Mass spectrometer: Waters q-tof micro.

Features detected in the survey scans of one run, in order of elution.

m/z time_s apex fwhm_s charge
898.731 500 2.2e3 3 1
901.837 500 1.9e3 6 -
813.732 500 5.7e3 5 1
829.713 500 4.1e3 2 1
563.542 500 3.7e3 5 1
1032.895 500 3.4e3 6 1
791.748 500 2.0e3 3 1
920.855 500 1.8e3 2 -
883.757 500 1.6e3 4 -
911.749 500 9.4e3 4 1
535.510 500 3.8e3 3 1
791.755 500 2.3e3 3 1
849.801 500 2.0e3 4 -
963.776 501 2.2e3 3 -
1067.919 501 2.6e3 3 1
1033.897 501 2.5e3 4 -
987.828 501 1.8e3 4 -
862.831 501 1.6e3 1 -
912.844 501 1.5e3 3 -
837.796 501 1.4e3 3 -
863.818 501 1.4e3 4 -
949.760 501 9.2e3 14 1
509.494 501 3.5e3 2 1
1002.797 501 2.6e3 5 1
971.862 501 1.5e3 4 -
782.762 501 3.3e3 3 1
787.714 501 3.1e3 2 1
840.745 501 2.6e3 1 1
885.734 502 8.1e3 3 1
1040.901 502 6.0e3 3 -
537.525 502 3.8e3 4 1
746.686 502 1.9e3 3 -
884.799 502 1.8e3 3 -
1001.796 502 4.0e3 4 -
1066.916 502 3.6e3 3 -
937.765 502 3.6e3 5 -
968.854 502 2.3e3 2 -
772.698 502 4.2e3 2 1
875.821 502 2.3e3 3 -
777.652 502 1.4e3 2 1
948.800 502 1.4e3 2 -
1041.906 502 3.5e3 2 1
937.839 502 2.3e3 7 -
957.775 502 1.7e3 2 -
841.759 502 1.5e3 2 -
840.779 502 3.8e3 5 -
859.718 502 3.0e3 3 -
862.819 502 2.6e3 3 -
887.742 502 2.0e3 4 -
898.798 502 1.6e3 1 -
843.744 503 5.9e3 2 -
986.835 503 3.2e3 1 -
886.825 503 3.0e3 4 -
963.789 503 2.0e3 3 -
968.867 503 3.5e3 7 -
881.747 503 2.7e3 3 -
1009.887 503 1.3e3 3 -
923.749 503 3.4e3 3 1
938.848 503 2.5e3 4 -
839.739 503 1.8e3 2 -
860.718 503 1.6e3 3 1
844.748 503 2.9e3 3 1
941.809 503 1.6e3 2 -
932.757 503 1.4e3 2 -
915.785 503 2.6e3 4 -
941.784 503 1.4e3 4 -
953.862 504 1.9e3 4 -
983.870 504 1.8e3 2 -
924.772 504 1.6e3 1 -
944.857 504 3.2e3 3 -
940.860 504 1.5e3 7 -
931.750 504 2.2e3 3 -
915.767 504 1.9e3 1 1
997.884 504 1.4e3 3 -
933.778 505 6.7e3 3 1
917.796 505 4.9e3 3 1
947.805 505 2.4e3 5 1
1032.880 505 1.5e3 3 -
948.829 505 1.4e3 3 -
867.793 505 1.6e3 2 1
912.835 505 7.7e3 6 1
863.822 505 1.4e3 4 -
912.839 505 8.0e3 3 1
963.785 505 2.0e3 2 -
927.849 505 1.7e3 2 -
836.808 505 2.7e3 2 1
984.899 505 2.0e3 3 -
914.850 506 2.5e3 3 -
963.814 506 2.3e3 3 -
722.512 506 1.7e3 9 -
848.807 506 1.4e3 3 -
971.877 506 1.1e4 5 1
997.905 506 3.0e3 2 -
907.756 506 2.4e3 1 -
892.782 506 2.2e3 2 -
979.794 506 1.7e3 3 -
914.871 506 1.4e3 2 1
998.895 506 2.2e3 2 -
961.822 506 6.7e3 11 -
1003.801 506 1.5e3 3 -
954.785 506 1.5e3 4 -
958.875 506 1.1e4 6 1
886.824 506 6.7e3 3 1
948.858 506 1.6e3 3 -
938.852 507 4.1e3 3 1
960.895 507 2.9e3 2 -
962.828 507 4.6e3 8 -
1032.926 508 1.6e3 2 -
790.557 508 1.4e3 5 -
934.875 508 5.9e3 5 -
914.850 508 1.7e3 2 -
1032.896 508 2.7e3 3 -
577.522 508 2.7e3 4 1
605.551 508 2.3e3 4 1
935.892 508 1.8e3 2 -
943.829 508 1.5e3 1 -
861.807 508 1.4e3 4 -
984.891 509 4.9e3 7 -
1010.905 509 2.2e3 4 -
997.892 509 2.7e3 10 1
1023.907 509 1.5e3 6 -
983.885 509 9.9e3 7 -
579.537 509 3.4e3 2 1
1006.887 509 2.5e3 4 1
937.811 509 2.1e3 5 -
411.398 509 1.4e3 4 -
551.508 510 2.0e3 3 1
860.790 510 1.8e3 2 -
708.508 510 1.7e3 4 -
902.744 510 1.5e3 1 -
722.509 510 1.5e3 3 -
876.729 510 1.4e3 2 -
863.813 510 1.4e3 2 -
1008.899 511 6.0e3 3 1
1010.918 511 1.9e3 2 -
891.797 511 1.5e3 2 -
1004.816 511 2.0e3 6 -
963.835 511 1.6e3 2 -
988.837 511 2.5e3 6 -
1014.859 511 2.1e3 5 -
1029.828 511 1.8e3 4 1
977.792 512 5.1e3 9 1
927.756 512 1.4e3 2 -
1003.812 512 2.8e3 5 -
1011.914 512 1.3e3 5 -
987.836 512 3.6e3 4 -
869.775 512 1.6e3 3 -
886.802 512 1.5e3 2 1
722.514 512 1.5e3 4 -
383.330 512 1.4e3 3 -
944.864 512 6.3e3 4 -
972.876 512 2.8e3 2 1
949.820 512 1.9e3 4 1
998.906 512 1.6e3 2 -
888.836 513 3.9e3 5 1
1034.909 513 3.8e3 3 1
589.555 513 3.2e3 3 1
960.856 513 2.1e3 1 -
903.850 513 4.8e3 3 -
885.765 513 2.9e3 2 -
845.794 513 2.5e3 3 1
970.879 513 2.3e3 4 -
1039.865 513 1.8e3 3 1
960.902 513 1.6e3 1 -
179.036 513 1.3e3 23 -
962.820 513 3.4e3 3 -
936.795 513 2.2e3 2 -
1013.847 513 1.9e3 7 -
696.663 513 1.8e3 2 1
722.682 513 1.8e3 2 1
871.792 513 1.6e3 2 -
912.842 513 1.6e3 3 -
939.775 513 3.4e3 3 1
537.518 513 2.2e3 1 -
965.797 513 1.7e3 5 -
923.805 514 5.4e3 4 1
933.853 514 2.4e3 2 -
866.819 514 7.0e3 5 -
1010.901 514 2.2e3 5 -
859.742 514 2.8e3 3 1
960.869 514 1.5e3 2 -
877.834 514 7.9e3 3 -
819.781 514 6.3e3 3 1
1008.894 514 5.4e3 4 -
748.699 515 4.3e3 2 1
753.652 515 2.2e3 2 1
326.381 515 1.4e3 7 -
839.815 515 1.7e3 3 -
895.832 515 1.6e3 3 -
749.691 515 1.5e3 2 1
921.861 515 1.5e3 2 -
897.787 515 6.1e3 4 1
913.764 515 3.2e3 6 1
793.765 515 4.9e3 2 1
301.145 515 1.5e3 3 -
775.713 515 1.5e3 3 -
934.854 515 1.4e3 5 -
566.559 515 1.4e3 3 -
831.720 516 8.6e3 2 1
551.499 516 1.5e3 3 -
839.805 516 1.3e3 1 -
851.816 516 5.0e3 2 -
884.753 516 2.1e3 2 -
774.708 516 1.7e3 1 -
722.516 516 1.4e3 3 -
887.746 517 2.5e3 2 -
871.773 517 3.0e3 6 1
940.864 517 1.7e3 3 -
301.141 517 1.3e3 3 -
956.885 517 1.6e3 3 -
888.836 518 2.7e3 3 -
989.852 519 3.8e3 6 -
1006.828 519 2.5e3 5 1
963.837 519 9.8e3 4 1
878.829 519 1.3e3 2 -
979.811 519 9.4e3 4 1
999.909 519 4.2e3 4 1
987.911 519 2.1e3 3 -
1007.835 519 1.5e3 3 -
961.896 519 3.9e3 2 -
956.805 519 1.8e3 2 -
722.512 519 1.7e3 6 -
984.896 520 1.0e4 6 1
1005.826 520 4.5e3 6 -
186.222 520 2.2e3 6 -
935.779 520 1.6e3 2 -
722.504 520 1.5e3 3 -
973.889 520 7.0e3 4 1
914.846 520 3.0e3 2 1
1015.868 520 2.0e3 7 1
960.888 520 9.3e3 5 -
914.862 520 2.5e3 4 -
1010.911 520 5.4e3 7 1
1031.837 521 1.7e3 4 -
1088.963 521 1.4e3 5 -
850.816 521 2.1e3 3 -
947.875 522 9.1e3 3 1
1034.906 522 1.7e3 5 1
1062.941 522 2.1e3 7 -
1041.881 522 1.6e3 9 -
936.887 522 1.6e3 3 -
949.878 522 2.0e3 3 -
940.868 522 1.7e3 3 -
1063.944 522 2.1e3 6 -
909.858 523 3.7e3 4 1
1036.925 523 4.3e3 4 1
921.859 523 8.4e3 3 1
1005.833 523 2.0e3 3 -
1057.850 523 1.7e3 6 1
972.894 524 2.9e3 5 -
90.980 524 1.6e3 1 -
1031.839 525 2.1e3 3 1
1062.927 525 1.7e3 2 -
911.785 525 3.6e3 5 -
1063.954 525 1.4e3 2 1
946.878 525 3.8e3 4 -
951.836 525 1.8e3 3 -
383.328 525 1.4e3 2 -
288.923 525 1.4e3 12 -
959.889 526 1.8e3 3 -
895.814 526 3.5e3 3 -
967.807 526 1.8e3 3 1
722.514 526 1.6e3 1 -
977.849 526 1.5e3 3 -
1057.860 526 1.9e3 2 -
921.844 527 1.7e3 2 1
896.820 527 1.5e3 1 -
890.847 527 2.9e3 2 -
891.853 527 3.4e3 4 1
925.819 527 1.9e3 4 1
941.792 527 1.7e3 4 -
591.570 527 4.4e3 3 1
920.864 527 3.8e3 4 -
937.796 527 1.4e3 4 -
885.769 528 1.0e4 3 1
905.863 528 4.5e3 3 -
847.806 528 2.9e3 3 1
750.709 528 1.9e3 3 -
708.515 528 1.4e3 2 -
1011.908 528 2.1e3 4 -
301.141 528 1.6e3 9 -
722.504 528 1.6e3 7 -
866.843 529 4.4e3 3 -
991.848 529 2.4e3 2 -
859.751 529 9.3e3 3 1
879.846 529 4.8e3 3 -
821.797 529 4.7e3 2 1
776.727 529 2.5e3 3 1
537.524 529 1.8e3 2 -
430.912 529 1.4e3 8 -
1008.879 529 1.3e3 2 -
894.847 530 2.3e3 5 1
1027.937 530 3.6e3 4 1
828.755 530 2.1e3 3 1
1017.884 530 3.5e3 3 -
1034.853 530 1.6e3 2 -
1012.926 530 7.7e3 5 -
1007.839 530 7.5e3 4 1
991.865 531 8.3e3 4 1
854.774 531 5.0e3 3 1
1018.884 531 1.9e3 5 -
875.701 531 1.6e3 2 1
1013.929 531 6.0e3 4 1
1001.920 531 4.9e3 3 1
981.825 531 1.1e4 4 1
1033.853 531 3.0e3 5 -
1096.935 531 1.3e3 3 -
989.923 531 2.7e3 3 1
1002.929 532 3.7e3 3 1
1111.905 532 1.5e3 3 1
1137.920 532 1.4e3 4 -
1003.921 532 1.4e3 3 -
1069.913 532 1.6e3 5 -
1090.976 532 4.6e3 4 1
1116.992 532 3.2e3 3 1
1095.925 532 2.0e3 1 -
1034.864 532 1.9e3 6 1
1143.006 532 1.5e3 4 -
983.813 532 2.6e3 1 -
663.458 533 4.4e3 1 -
1038.942 533 3.6e3 7 1
1092.981 533 1.8e3 3 -
1043.893 533 1.4e3 4 1
955.809 533 6.6e3 3 1
1060.876 533 1.3e3 4 1
939.837 533 7.4e3 3 1
1064.956 533 4.1e3 5 -
982.823 533 3.0e3 2 -
1066.970 533 1.3e3 3 -
1085.886 534 1.7e3 5 1
1065.961 534 3.0e3 6 -
1059.868 534 1.7e3 9 -
976.912 534 2.5e3 4 -
983.826 534 1.5e3 1 -
367.334 534 1.4e3 1 1
962.890 535 1.5e3 3 -
950.901 535 1.4e3 3 -
181.036 535 1.4e3 8 -
1170.029 535 1.4e3 4 1
913.819 535 4.6e3 2 -
929.794 535 4.5e3 2 1
1043.905 535 1.6e3 3 -
1000.925 535 2.2e3 3 -
1033.863 536 1.6e3 1 -
1060.863 536 1.3e3 2 1
974.911 537 3.7e3 4 1
326.378 537 1.7e3 19 -
979.863 537 2.1e3 3 1
918.883 537 1.6e3 4 -
996.834 537 1.4e3 2 -
722.512 538 2.0e3 7 -
913.802 539 2.8e3 3 -
1043.898 539 1.4e3 3 -
892.872 539 3.8e3 2 -
948.896 539 3.0e3 5 1
897.824 539 3.0e3 3 1
949.891 540 2.7e3 7 -
893.872 540 2.2e3 3 -
1035.855 540 2.3e3 1 -
1038.932 540 2.0e3 2 -
922.873 540 1.8e3 2 -
1061.884 540 1.7e3 2 -
866.852 541 6.4e3 2 1
593.585 541 3.3e3 2 1
892.859 541 1.7e3 2 -
565.553 541 1.5e3 2 -
871.811 541 5.4e3 2 1
849.830 541 1.3e3 2 -
1035.874 541 4.9e3 3 1
1045.910 541 2.4e3 4 -
888.776 541 2.3e3 2 -
1150.979 541 1.6e3 3 -
778.742 541 1.5e3 3 -
1019.897 542 6.4e3 4 1
1041.962 542 4.7e3 4 -
1055.971 542 2.6e3 3 1
1113.922 542 2.2e3 5 -
1165.951 542 1.7e3 3 -
1097.947 542 3.5e3 4 1
908.831 542 2.8e3 2 -
1119.006 542 9.8e3 3 1
752.726 542 3.1e3 2 1
1017.938 542 1.8e3 2 -
1061.898 542 1.6e3 2 -
1092.989 542 9.3e3 3 1
1040.957 542 6.2e3 4 -
1145.024 542 5.2e3 4 1
861.750 542 3.8e3 2 1
1029.952 542 3.8e3 4 1
1046.915 542 2.1e3 2 -
830.772 542 1.6e3 2 -
862.742 542 1.5e3 2 -
1171.053 542 1.4e3 1 -
993.883 542 1.1e4 4 1
1066.974 542 6.2e3 3 1
1071.925 542 2.3e3 4 1
909.816 542 1.7e3 3 -
877.719 543 3.0e3 3 1
1123.960 543 3.0e3 3 1
1139.939 543 2.6e3 4 1
